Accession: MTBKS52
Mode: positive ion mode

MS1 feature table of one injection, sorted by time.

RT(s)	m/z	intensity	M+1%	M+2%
113	538.120	2.4e1	-	-
113	245.056	1.7e1	-	-
113	409.084	1.7e1	-	-
113	213.119	1.2e1	-	-
113	269.158	5.3e1	-	-
113	130.048	4.2e1	-	-
113	189.957	3.9e1	-	-
113	111.013	8.1e0	-	-
114	219.130	2.6e1	-	-
114	290.972	2.3e1	-	-
114	199.937	1.3e1	-	-
115	229.151	2.9e1	-	-
116	170.043	4.7e1	-	-
116	102.093	2.8e1	-	-
116	142.049	2.0e1	-	-
116	169.012	3.8e1	-	-
117	613.167	1.3e1	-	-
118	133.105	4.4e1	-	-
118	260.161	3.3e1	-	-
118	700.121	7.1e0	-	-
119	121.066	2.2e1	-	-
119	143.959	1.2e1	-	-
120	241.157	2.6e1	-	-
120	139.020	1.1e1	-	-
120	311.118	2.6e1	-	-
120	115.963	9.5e0	-	-
121	102.088	1.9e1	-	-
121	111.022	1.3e1	-	-
121	130.044	7.1e0	-	-
122	186.951	1.6e1	-	-
123	116.071	1.3e1	-	-
125	239.102	2.5e1	-	-
125	136.064	1.2e1	-	-
125	114.973	9.5e0	-	-
127	334.156	3.3e1	-	-
127	145.927	1.2e1	-	-
127	112.958	1.1e1	-	-
128	117.942	1.3e1	-	-
129	128.954	3.8e1	-	-
129	158.008	7.5e0	-	-
130	154.995	2.3e1	-	-
130	203.136	1.6e1	-	-
130	111.014	1.0e1	-	-
131	229.150	5.2e1	-	-
131	478.105	2.0e1	-	-
132	481.106	5.1e1	-	-
132	114.970	1.2e1	-	-
132	155.000	3.1e1	-	-
132	569.134	1.8e1	-	-
132	275.888	6.1e0	-	-
133	130.966	4.4e1	-	-
133	100.509	1.0e1	-	-
133	150.052	2.0e1	-	-
133	304.152	9.8e0	-	-
133	110.016	8.1e0	-	-
134	574.123	1.0e1	-	-
135	412.046	9.1e0	-	-
135	112.015	8.1e0	-	-
136	151.094	7.1e0	-	-
136	112.960	1.2e1	-	-
136	177.099	9.3e0	-	-
136	139.960	8.6e0	-	-
137	114.967	1.5e1	-	-
138	239.100	1.5e1	-	-
138	347.188	1.0e1	-	-
138	147.071	8.1e0	-	-
139	155.001	2.9e1	-	-
139	109.022	7.7e0	-	-
140	145.928	1.2e1	-	-
140	100.505	8.1e0	-	-
141	283.121	1.7e1	-	-
143	117.933	1.1e1	-	-
143	139.037	9.1e0	-	-
145	128.950	4.5e1	-	-
145	112.957	9.9e0	-	-
146	139.956	8.1e0	-	-
146	121.082	1.6e1	-	-
146	100.510	9.1e0	-	-
147	305.118	1.9e1	-	-
147	128.952	3.6e1	-	-
148	138.054	1.4e1	-	-
148	143.962	1.3e1	-	-
148	157.041	8.1e0	-	-
148	390.176	7.1e0	-	-
149	154.998	3.2e1	-	-
149	111.020	2.2e1	-	-
149	139.016	9.6e0	-	-
150	215.140	1.2e1	-	-
150	110.017	7.1e0	-	-
150	149.953	8.1e0	-	-
151	130.966	4.7e1	-	-
151	465.099	2.7e1	-	-
151	114.971	1.5e1	-	-
151	171.147	6.1e0	-	-
152	376.179	7.1e0	-	-
154	103.056	3.4e1	-	-
155	434.161	9.1e0	-	-
155	145.929	1.4e1	-	-
155	100.511	7.1e0	-	-
156	137.062	3.1e1	-	-
157	186.956	2.6e1	-	-
158	182.970	1.7e1	-	-
158	201.130	7.1e0	-	-
159	112.959	9.9e0	-	-
159	370.000	4.8e1	-	-
159	169.048	2.1e1	-	-
159	385.120	1.5e1	-	-
159	114.967	1.1e1	-	-
160	261.038	3.1e1	-	-
160	102.091	2.6e1	-	-
160	227.098	1.7e1	-	-
160	382.173	1.5e1	-	-
161	282.145	1.1e1	-	-
161	281.147	3.6e1	-	-
161	111.977	1.3e1	-	-
161	112.018	1.2e1	-	-
161	159.960	9.1e0	-	-
162	186.954	2.8e1	-	-
162	139.983	8.1e0	-	-
162	117.962	7.1e0	-	-
162	171.985	7.1e0	-	-
162	115.963	1.7e1	-	-
162	143.955	9.6e0	-	-
162	159.964	9.4e0	-	-
163	202.110	2.4e1	-	-
163	158.003	1.3e1	-	-
164	110.017	8.1e0	-	-
164	516.222	8.1e0	-	-
165	112.962	1.0e1	-	-
166	115.966	1.7e1	-	-
166	102.093	2.7e1	-	-
166	220.048	8.1e0	-	-
167	159.025	1.8e1	-	-
167	143.115	9.3e0	-	-
167	219.048	5.1e1	-	-
168	143.957	1.3e1	-	-
168	157.999	1.3e1	-	-
168	128.952	4.4e1	-	-
169	145.935	1.6e1	-	-
169	154.998	2.2e1	-	-
169	114.971	1.7e1	-	-
171	219.050	4.7e1	-	-
171	132.105	1.7e1	-	-
172	158.003	1.5e1	-	-
172	132.100	1.5e1	-	-
173	155.001	2.4e1	-	-
173	159.965	8.1e0	-	-
173	162.036	8.1e0	-	-
174	231.170	3.4e1	-	-
174	107.068	6.8e0	-	-
175	145.930	1.2e1	-	-
176	130.966	5.2e1	-	-
176	110.015	8.1e0	-	-
176	102.015	7.5e0	-	-
176	475.168	4.8e1	-	-
176	154.998	2.4e1	-	-
176	135.096	1.1e1	-	-
177	342.218	2.4e1	-	-
177	111.978	1.2e1	-	-
177	332.209	1.4e1	-	-
177	182.985	1.0e1	-	-
179	186.960	3.0e1	-	-
179	130.009	1.0e1	-	-
180	235.057	2.0e1	-	-
180	100.506	9.1e0	-	-
180	169.972	1.1e1	-	-
181	111.982	1.4e1	-	-
181	115.962	1.1e1	-	-
182	145.931	1.4e1	-	-
182	757.172	8.1e0	-	-
182	143.957	1.1e1	-	-
183	128.950	4.6e1	-	-
185	186.955	3.3e1	-	-
185	114.972	1.2e1	-	-
185	206.042	1.1e1	-	-
185	130.006	7.5e0	-	-
186	229.152	5.2e1	-	-
186	253.122	3.1e1	-	-
186	128.954	4.1e1	-	-
186	110.016	1.2e1	-	-
186	169.973	1.0e1	-	-
187	145.929	1.3e1	-	-
188	280.122	7.1e0	-	-
188	128.951	4.8e1	-	-
188	111.019	2.8e1	-	-
189	112.014	1.6e1	-	-
189	159.963	1.2e1	-	-
189	100.511	7.1e0	-	-
190	112.960	9.9e0	-	-
192	110.019	1.0e1	-	-
193	209.089	2.2e1	-	-
193	130.068	1.4e1	-	-
193	154.995	2.9e1	-	-
194	157.998	1.6e1	-	-
194	143.957	8.1e0	-	-
194	127.036	7.1e0	-	-
194	307.170	3.7e1	-	-
194	267.133	3.0e1	-	-
194	140.048	1.9e1	-	-
194	158.080	1.4e1	-	-
195	237.123	2.2e1	-	-
195	100.507	1.0e1	-	-
196	182.981	1.5e1	-	-
196	117.937	7.1e0	-	-
196	102.009	7.1e0	-	-
197	359.235	4.2e1	-	-
199	419.121	1.6e1	-	-
199	222.114	9.1e0	-	-
199	773.249	7.1e0	-	-
200	117.964	7.1e0	-	-
201	201.009	1.3e1	-	-
202	143.957	1.1e1	-	-
202	321.118	8.1e0	-	-
203	185.984	1.1e1	-	-
204	599.152	1.6e1	-	-
205	112.015	1.7e1	-	-
205	117.935	9.1e0	-	-
207	102.010	6.1e0	-	-
207	114.970	1.7e1	-	-
208	787.220	1.7e1	-	-
208	100.508	1.3e1	-	-
209	693.074	2.4e1	-	-
209	158.005	1.1e1	-	-
209	117.957	7.9e0	-	-
210	169.981	1.5e1	-	-
210	110.016	1.2e1	-	-
211	611.160	4.9e1	-	-
211	112.960	1.4e1	-	-
211	145.928	1.2e1	-	-
212	186.958	3.3e1	-	-
212	159.960	1.0e1	-	-
212	169.975	9.1e0	-	-
213	115.969	1.5e1	-	-
214	438.191	3.6e1	-	-
214	115.964	1.8e1	-	-
216	186.959	2.5e1	-	-
216	112.011	1.3e1	-	-
216	1214.207	3.6e1	-	-
216	579.134	3.3e1	-	-
216	603.137	3.0e1	-	-
216	675.075	1.0e1	-	-
216	615.147	9.1e0	-	-
217	100.507	1.1e1	-	-
218	112.014	1.4e1	-	-
220	467.119	3.2e1	-	-
221	111.977	1.4e1	-	-
222	147.044	4.4e1	-	-
222	111.987	1.0e1	-	-
223	743.183	1.7e1	-	-
224	727.221	9.1e0	-	-
225	145.929	1.5e1	-	-
225	149.952	7.3e0	-	-
225	128.952	4.6e1	-	-
225	667.827	3.2e1	-	-
225	102.090	2.9e1	-	-
225	241.878	8.1e0	-	-
227	265.155	4.9e1	-	-
227	111.988	1.3e1	-	-
227	110.014	1.0e1	-	-
227	616.104	7.1e0	-	-
227	597.145	2.9e1	-	-
228	1215.210	2.9e1	-	-
228	115.963	1.5e1	-	-
228	681.062	3.6e1	-	-
228	157.999	2.0e1	-	-
229	680.061	3.9e1	-	-
229	579.134	3.8e1	-	-
229	603.133	2.7e1	-	-
229	100.511	8.1e0	-	-
230	112.013	1.5e1	-	-
230	142.962	7.1e0	-	-
231	728.215	1.5e1	-	-
231	169.975	9.1e0	-	-
231	608.100	4.3e1	-	-
231	338.549	2.8e1	50	-
231	318.031	2.8e1	-	-
232	636.073	2.0e1	-	-
232	302.208	1.3e1	-	-
232	100.508	1.1e1	-	-
233	619.081	3.7e1	-	-
233	600.616	1.8e1	-	-
233	548.142	3.4e1	-	-
233	593.131	1.8e1	-	-
233	618.572	1.7e1	-	-
234	102.092	2.8e1	-	-
234	587.144	2.5e1	-	-
234	723.082	3.5e1	-	-
234	143.957	1.1e1	-	-
234	642.086	1.0e1	-	-
235	1277.216	1.7e1	-	-
236	545.038	2.8e1	-	-
236	201.006	8.3e0	-	-
238	128.950	3.9e1	-	-
238	757.207	4.5e1	-	-
239	111.018	3.9e1	-	-
239	186.955	3.1e1	-	-
239	111.977	1.7e1	-	-
239	115.965	2.0e1	-	-
239	100.506	1.0e1	-	-
240	130.961	4.1e1	-	-
241	209.151	4.7e1	-	-
241	112.014	1.6e1	-	-
241	159.965	1.1e1	-	-
242	338.060	1.7e1	-	-
242	130.967	4.8e1	-	-
242	581.154	4.7e1	-	-
242	127.073	2.4e1	-	-
242	660.798	1.8e1	-	-
243	452.226	4.7e1	-	-
243	246.193	1.9e1	-	-
243	139.990	6.3e0	-	-
244	433.113	3.1e1	-	-
244	102.092	2.6e1	-	-
244	503.189	2.2e1	-	-
245	787.210	2.8e1	-	-
245	194.504	1.3e1	-	-
245	361.057	1.3e1	-	-
245	432.004	1.0e1	-	-
246	612.151	2.0e1	-	-
246	438.994	1.7e1	-	-
246	139.022	7.1e0	-	-
247	111.985	1.3e1	-	-
248	151.035	4.1e1	-	-
248	159.101	1.9e1	-	-
249	564.143	1.0e1	-	-
249	610.261	1.2e1	-	-
249	142.963	8.1e0	-	-
250	664.067	5.2e1	59	-
250	592.101	4.5e1	-	-
250	330.544	4.1e1	-	-
250	591.607	3.1e1	-	-
250	310.038	2.6e1	-	-
250	568.969	1.2e1	-	-
250	587.133	5.2e1	-	-
250	593.117	3.6e1	-	-
251	186.961	2.5e1	-	-
251	659.086	2.0e1	-	-
251	114.968	1.0e1	-	-
252	452.063	1.0e1	-	-
252	159.959	8.1e0	-	-
252	145.930	1.4e1	-	-
252	182.983	1.3e1	-	-
252	112.958	8.1e0	-	-
253	128.950	5.4e1	-	-
253	126.955	7.3e0	-	-
253	100.507	1.1e1	-	-
254	182.975	1.7e1	-	-
254	201.007	1.4e1	-	-
255	110.016	1.5e1	-	-
255	610.257	1.1e1	-	-
255	154.996	3.1e1	-	-
256	332.113	2.2e1	-	-
257	1837.373	3.8e1	-	-
257	946.662	1.5e1	-	-
257	621.610	1.2e1	-	-
258	633.117	2.2e1	-	-
258	1213.289	9.1e0	-	-
258	617.145	5.2e1	-	-
258	325.034	2.2e1	-	-
260	143.953	9.1e0	-	-
260	449.112	7.1e0	-	-
261	158.003	9.5e0	-	-
261	154.997	2.3e1	-	-
261	111.980	1.7e1	-	-
263	611.157	1.9e1	-	-
263	209.076	1.1e1	-	-
263	197.081	2.6e1	-	-
263	105.032	2.0e1	-	-
264	111.016	2.9e1	-	-
264	337.054	2.0e1	-	-
264	536.219	1.7e1	-	-
264	759.731	1.6e1	-	-
264	771.195	4.5e1	-	-
264	102.092	2.6e1	-	-
264	139.981	1.4e1	-	-
264	177.052	1.1e1	-	-
264	1543.370	1.0e1	-	-
265	484.238	2.3e1	-	-
265	1465.280	2.0e1	-	-
265	802.163	1.3e1	-	-
266	219.101	3.7e1	-	-
266	624.179	2.4e1	-	-
266	820.191	1.3e1	-	-
266	745.091	6.6e0	-	-
267	579.171	5.3e1	-	-
267	110.019	1.3e1	-	-
267	117.938	1.0e1	-	-
268	115.966	1.7e1	-	-
268	185.987	9.1e0	-	-
268	452.177	9.1e0	-	-
270	483.229	2.6e1	-	-
270	201.004	1.9e1	-	-
271	145.929	1.6e1	-	-
271	114.971	1.1e1	-	-
271	186.960	2.9e1	-	-
271	112.016	2.3e1	-	-
272	171.146	6.1e0	-	-
272	332.213	4.2e1	-	-
272	682.107	2.5e1	-	-
272	100.508	1.3e1	-	-
